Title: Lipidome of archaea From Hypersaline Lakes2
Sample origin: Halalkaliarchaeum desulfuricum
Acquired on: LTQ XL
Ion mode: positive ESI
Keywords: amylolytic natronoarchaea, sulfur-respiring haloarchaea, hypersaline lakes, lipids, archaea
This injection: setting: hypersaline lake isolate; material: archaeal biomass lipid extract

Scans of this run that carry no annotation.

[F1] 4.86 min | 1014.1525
1011.8796 41
790.6876 40
788.6856 45
730.7255 58
706.3449 45
674.6613 41
648.0486 60
619.1644 87
614.5139 40
598.6307 42
590.0607 63
561.1428 86
540.4524 43
523.2925 41
503.1190 77
473.7791 43
465.3270 59
444.9398 40
416.0757 43
407.4197 88
386.7878 61
357.7668 82
349.1318 61
328.6801 53
299.7089 70
291.3024 87
270.9329 89
233.1986 100

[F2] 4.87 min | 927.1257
909.8364 33
730.6970 22
677.0732 24
672.6257 21
647.9240 34
618.8442 30
614.4778 24
590.0986 35
561.0387 40
556.5387 22
532.7344 30
531.9298 35
523.2711 25
503.0880 40
474.0327 45
465.2582 40
444.7091 31
425.4910 23
424.3634 21
415.7220 28
407.2763 53
386.8262 64
349.1839 57
299.8626 63
291.1120 54
270.7643 67
262.0689 29
233.1900 100

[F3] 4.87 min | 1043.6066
850.8780 34
790.5507 33
764.2623 41
735.0192 43
730.6022 44
705.9128 34
677.0627 39
674.5197 36
618.9548 36
616.5816 32
614.4736 33
590.4974 55
589.7051 43
561.0659 43
531.9700 57
523.3245 42
474.1080 54
465.2505 47
444.9784 66
415.7855 45
407.1891 81
386.6516 38
357.7246 48
349.0615 56
291.2058 95
270.8864 62
262.2388 51
233.1661 100

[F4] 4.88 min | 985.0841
788.6307 29
763.9376 28
730.6874 35
705.9682 38
677.2795 41
674.6422 33
648.1266 64
619.7005 28
614.5344 37
590.1688 60
561.6048 31
560.9273 35
556.5982 33
503.1374 67
482.4046 30
474.0185 30
465.1896 47
444.9300 55
425.4346 33
415.7944 44
407.3279 55
386.9122 37
349.1006 46
291.1167 100
270.7420 95
261.9373 34
241.7409 29
233.2659 96

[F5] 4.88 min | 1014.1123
906.8630 24
904.7452 24
847.9907 28
788.7032 29
732.7039 34
705.8278 24
677.7218 23
648.1302 43
619.1108 47
598.3568 23
590.7635 26
589.9117 44
560.8878 60
556.6491 27
531.9915 56
523.4902 30
502.7727 31
482.5287 31
473.9957 38
465.1473 62
445.0416 42
407.2141 85
386.7338 58
357.7116 32
349.2062 54
291.0990 57
262.0648 48
233.1764 100

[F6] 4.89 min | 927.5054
846.7014 24
788.6073 23
732.7250 20
730.6277 22
648.1381 48
619.8376 31
618.9570 34
589.9938 54
561.0585 48
532.0592 52
523.2707 26
503.0635 64
482.5643 20
474.0109 55
465.3472 40
444.9701 44
415.7432 47
407.2575 54
386.9190 39
367.4082 19
357.9078 73
357.1868 19
349.1165 42
291.0798 76
270.7697 60
270.1600 19
262.2087 29
233.1776 100

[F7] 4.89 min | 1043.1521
1022.8748 32
904.7324 23
792.9589 24
790.6397 30
735.1632 26
732.7067 29
706.4092 23
676.9917 26
672.6304 23
648.1526 34
618.9625 35
614.5693 23
590.1119 26
561.0867 46
531.8889 34
502.9725 45
474.0232 49
465.3955 31
445.0434 66
415.7446 53
407.3121 35
357.7095 31
349.3051 53
299.6735 74
291.1375 48
270.7310 49
262.2719 27
233.1687 100

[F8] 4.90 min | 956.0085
938.6629 34
822.1755 31
763.9365 35
735.0751 49
732.7032 34
730.6223 46
676.9244 42
672.4803 34
648.1248 49
619.1343 57
616.7125 35
589.9139 28
561.0208 46
531.8096 29
523.3734 33
502.8316 52
474.0651 81
465.2324 62
444.7502 52
415.9446 78
407.2574 86
357.8683 78
349.1506 59
328.8099 79
300.2591 33
291.1409 84
262.0367 33
233.1276 100

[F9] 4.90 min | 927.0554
909.8077 29
904.7053 24
734.8221 29
705.9584 39
672.6370 32
648.1451 42
590.6562 32
589.9117 28
561.0501 56
556.6015 30
532.0140 39
503.3869 28
502.7278 34
498.4661 27
473.9951 57
465.2538 44
445.3585 24
444.7552 43
415.7889 63
407.3110 68
386.9934 60
349.3572 40
329.2251 23
299.7739 87
291.2139 86
262.0163 27
241.7902 49
233.2550 100

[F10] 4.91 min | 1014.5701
788.6840 48
764.0599 33
735.1929 52
730.5336 35
705.8309 34
676.9452 48
674.5845 32
648.2072 54
619.4686 38
590.7614 35
589.8433 37
560.8099 36
531.8453 44
523.4243 45
502.9728 54
474.0135 35
465.4280 45
445.0132 60
425.3824 34
415.6592 59
407.1695 95
387.0411 70
367.3864 30
357.8370 76
349.2141 47
291.1719 96
262.0873 31
233.1086 100

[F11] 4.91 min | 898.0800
895.7901 18
880.6003 20
735.1848 22
676.9675 26
674.7051 18
672.5892 18
647.9772 27
619.1917 23
614.4911 17
590.4753 19
561.1288 53
531.9223 50
523.3475 19
503.5895 32
502.7952 36
474.5324 20
473.7191 44
465.4270 27
444.6678 41
425.4726 16
415.7049 52
407.2068 50
386.8666 46
349.2724 49
328.7090 70
291.1788 68
262.1439 19
233.1842 100

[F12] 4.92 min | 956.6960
821.8769 23
735.5613 22
705.9182 25
677.1778 35
672.5810 31
648.1265 38
619.7450 26
618.9714 35
589.9978 70
560.9854 62
531.9205 31
523.2670 30
503.0699 65
474.0005 62
465.2783 40
444.5057 33
415.9018 55
407.2770 65
386.8610 70
357.8228 63
349.1148 59
328.7238 49
299.7713 52
291.1907 67
271.3191 28
262.0223 48
233.2130 100
204.2547 28

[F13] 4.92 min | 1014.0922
1011.8525 29
848.7230 27
790.7029 41
764.2421 37
730.6935 27
706.2943 26
677.2163 40
674.6281 26
647.9714 49
618.8893 48
614.4741 41
589.9359 34
558.5106 31
532.1103 62
523.3628 36
503.1461 49
473.9432 50
465.4617 33
445.4529 29
444.7498 35
407.2683 68
357.6771 62
349.2203 41
328.6724 51
291.1265 49
262.0457 31
241.7789 34
233.1340 100

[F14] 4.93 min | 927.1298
788.5919 25
735.4716 31
730.4998 25
705.8260 27
677.0322 36
672.5840 25
648.2697 41
619.6355 31
618.8624 41
614.4899 25
590.1145 55
561.0273 40
532.6909 40
531.8426 59
523.2115 30
503.1157 53
473.8906 56
465.2227 42
445.4861 33
444.6990 40
425.4678 26
415.9577 51
407.2529 68
357.6852 77
349.1877 66
291.1862 98
262.0251 29
233.0761 100

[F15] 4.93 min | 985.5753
904.8721 27
788.5579 26
735.5706 27
706.0248 31
677.1209 43
648.5488 31
647.7881 30
614.5829 25
589.9230 27
561.6589 27
560.8170 37
556.4277 28
532.5840 34
531.8235 35
523.0641 40
502.9834 54
473.7415 38
465.2114 49
445.4740 28
444.7082 38
415.7391 38
386.7167 60
349.1022 46
328.8309 69
291.2850 77
270.7530 68
261.9500 37
233.1639 100

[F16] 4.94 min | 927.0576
909.6528 33
793.3578 23
788.7160 31
676.9354 31
647.9903 34
619.0251 37
590.0984 54
560.9810 43
532.6624 26
531.9933 50
523.2962 29
502.8774 33
498.4044 25
473.8996 68
465.2632 40
444.9033 37
425.4503 26
415.7960 68
408.2219 27
407.3094 35
386.9500 49
349.2545 45
299.8196 100
291.2788 60
271.1998 23
262.1664 35
241.8372 34
233.1218 98

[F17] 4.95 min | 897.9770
880.6384 36
793.7617 22
735.0916 29
730.5211 23
706.1924 34
676.9871 42
648.0775 46
619.0756 56
590.0062 52
561.0854 53
532.6248 25
531.8115 30
503.0472 68
474.0404 54
465.2718 31
444.7802 55
416.4417 24
415.6644 35
407.4359 42
406.8296 23
386.8167 67
357.9913 77
349.1616 64
328.8499 79
327.9647 24
299.8415 78
291.2163 82
233.1266 100

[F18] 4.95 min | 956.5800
788.7573 23
735.0444 39
730.6891 27
706.0408 37
677.5564 30
676.8183 27
672.5048 24
648.2074 46
619.1036 47
590.1670 43
560.9676 30
556.5452 25
532.2203 54
523.3234 25
502.9247 45
473.9792 56
465.0959 39
445.0842 44
415.9508 66
407.2696 62
386.7203 40
357.7855 51
349.2637 36
328.6682 80
291.3146 60
270.9014 61
241.8040 38
233.0982 100

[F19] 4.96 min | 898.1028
895.7277 29
880.9669 26
764.2789 22
730.5894 19
706.2713 29
677.5388 20
676.8634 23
672.4948 30
648.0320 48
619.2801 32
590.0529 44
560.7115 23
531.9847 49
523.1752 24
503.1353 64
474.4966 18
473.7226 48
465.3535 46
445.1621 71
415.9875 55
407.2404 56
357.8430 47
357.2074 34
349.0800 45
291.2892 61
271.1312 21
262.1000 33
233.1196 100

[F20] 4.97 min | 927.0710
846.8398 21
788.6255 20
730.6278 22
705.8318 20
677.0097 41
647.9052 31
619.1398 42
590.6589 31
589.8388 40
561.0309 55
532.0670 52
503.6534 20
502.7319 41
473.8986 38
465.2935 44
444.9640 43
416.0538 47
407.2050 57
387.4463 30
386.6934 51
357.7174 65
349.1698 49
329.3728 22
320.3054 23
291.1223 74
270.7584 72
262.1313 38
233.1691 100

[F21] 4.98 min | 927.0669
910.2349 27
788.7411 25
735.0143 30
730.6998 30
706.0915 24
677.1490 42
674.6558 22
648.5312 26
619.0720 53
590.1051 37
561.6205 24
560.7980 24
532.0087 43
523.1510 28
503.0776 44
482.2332 22
473.7239 41
465.2363 55
444.8640 36
425.3719 23
415.7452 64
407.2421 67
386.7296 54
349.0580 54
328.8429 73
262.1614 38
241.7518 30
233.2191 100

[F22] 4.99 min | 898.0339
881.1780 20
735.2656 27
705.8872 24
677.1639 43
672.5464 24
648.0548 38
618.8905 34
589.6609 23
561.5126 24
560.8472 31
558.5292 19
556.5731 25
532.1027 60
523.4152 23
503.0328 63
474.1402 83
465.2712 42
444.7286 29
416.4745 22
415.7029 63
407.1740 56
387.4763 33
357.8134 57
349.3724 47
299.7741 77
291.1637 64
270.7982 68
233.1283 100

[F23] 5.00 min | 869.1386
851.6333 33
730.4925 26
677.0721 37
648.0648 47
619.4494 39
618.7206 30
590.4658 34
560.9228 36
531.8181 36
523.1876 25
503.1231 57
483.4465 26
474.1761 38
465.2122 39
445.4577 35
444.6614 43
416.5004 28
415.6926 34
407.1520 62
386.8759 69
357.7584 96
349.1663 60
328.7400 68
299.7213 94
291.1273 69
262.0962 26
241.9122 47
233.0790 100

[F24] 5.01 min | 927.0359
889.2476 20
793.0562 28
730.6181 25
705.8841 22
677.1568 32
672.6918 20
648.1269 25
618.9616 38
614.5321 24
590.4910 39
561.0000 35
531.8388 42
523.2169 28
503.5618 33
502.7991 33
474.0247 52
465.2386 47
445.4956 32
444.6534 57
415.9109 43
407.1494 61
386.8282 49
349.2512 43
328.7842 54
299.7920 42
291.2469 59
270.7034 49
233.1337 100

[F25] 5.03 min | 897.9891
895.7447 23
880.7344 24
764.3071 28
706.3942 21
677.2404 30
674.5891 27
672.5360 24
648.1146 32
619.7413 22
618.8500 47
614.5693 34
598.6264 22
590.0740 49
561.0621 72
531.8979 48
502.8939 57
473.8204 47
465.3691 50
444.7402 56
415.9366 92
407.1711 62
386.7964 94
349.3899 54
328.7939 77
299.7297 89
291.1742 76
241.8008 42
233.2071 100

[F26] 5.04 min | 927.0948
889.0278 17
764.0884 33
735.4962 21
706.2358 22
676.9774 35
648.0851 32
619.7800 19
619.0362 50
590.1169 47
561.0868 52
558.6239 18
556.5563 24
532.0493 51
523.3685 19
502.9597 39
473.8515 50
465.3498 30
444.9095 68
416.0152 53
407.1505 68
386.8032 60
367.3826 18
357.6933 70
349.1395 54
328.6556 48
299.7784 61
291.1034 62
233.1470 100

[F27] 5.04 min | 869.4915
852.2937 26
851.3997 36
792.9219 27
706.2047 30
676.9208 25
647.9197 36
619.1639 60
590.1077 61
561.2730 27
560.6650 26
532.1148 53
523.3000 27
502.9706 65
474.5019 37
473.8315 66
465.2106 34
444.9964 60
415.9345 74
407.2524 88
386.7560 72
358.3264 33
349.0601 53
328.6999 73
291.8642 26
291.0607 65
270.8028 91
262.0793 30
233.1448 100

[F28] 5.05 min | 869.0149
852.2234 22
706.1702 34
677.0231 29
672.6281 27
648.2426 23
619.6031 28
618.6993 37
590.1136 49
561.1487 55
556.5440 21
531.9555 53
503.1113 45
500.5810 21
474.2663 57
465.5306 28
444.7266 68
425.4902 24
416.0438 43
407.1410 55
386.6520 80
358.2883 27
349.1974 57
329.2197 31
299.7622 72
291.0871 77
270.8368 100
262.0988 43
233.1269 91

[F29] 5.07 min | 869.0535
851.5906 31
788.7507 22
672.7011 21
648.5464 39
619.1055 39
614.5322 21
590.1594 63
561.0967 53
532.1663 54
503.0161 65
498.5651 20
474.0464 55
465.5511 32
444.8436 80
424.4876 26
415.8870 59
408.1703 20
407.0870 75
386.8784 83
358.2985 35
349.2683 33
329.2539 22
319.9816 20
299.8843 77
291.2114 85
270.7671 52
233.1451 100
175.1578 22

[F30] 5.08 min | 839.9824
837.6763 31
823.2773 21
822.3371 39
788.6531 20
706.6863 21
677.3554 36
647.9882 31
618.8333 44
614.4592 26
589.9722 34
561.1239 64
532.2079 63
502.8464 44
473.8469 62
465.2468 39
444.8852 46
416.4390 23
415.7001 53
407.1694 53
386.8680 68
357.6615 71
349.1584 50
329.3410 28
299.8172 97
291.1287 54
270.7710 90
233.1917 100
175.1454 37
